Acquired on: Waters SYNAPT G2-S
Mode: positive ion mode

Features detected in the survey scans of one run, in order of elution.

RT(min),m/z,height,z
2.72,644.177,4.6e2,-
2.74,162.092,8.9e3,-
2.74,269.136,4.1e3,-
2.74,249.123,3.3e3,-
2.74,161.107,2.5e3,-
2.74,225.124,1.7e3,-
2.74,234.149,1.6e3,-
2.74,179.118,1.3e3,-
2.74,198.113,1.2e3,-
2.74,249.185,7.5e2,-
2.74,203.117,7.2e2,-
2.74,165.128,6.8e2,-
2.74,295.154,6.2e2,-
2.74,229.141,6.0e2,-
2.74,207.114,5.2e2,-
2.74,199.114,4.0e2,-
2.76,186.091,2.9e3,-
2.76,245.080,1.7e3,-
2.76,148.079,1.7e3,-
2.76,324.111,1.5e3,-
2.76,180.102,9.2e2,-
2.76,234.077,6.7e2,-
2.76,251.139,5.7e2,-
2.76,152.108,5.2e2,-
2.76,160.991,4.0e2,-
2.77,346.222,6.8e3,1
2.77,246.043,4.9e3,-
2.77,385.146,2.6e3,-
2.77,190.086,1.5e3,-
2.77,344.011,1.4e3,-
2.77,118.065,1.4e3,-
2.77,439.143,1.1e3,-
2.77,169.122,1.0e3,-
2.77,331.172,8.4e2,-
2.77,193.086,8.1e2,-
2.77,103.055,7.1e2,-
2.77,202.054,6.8e2,-
2.77,330.228,5.3e2,-
2.77,362.171,5.1e2,-
2.77,309.136,4.1e2,-
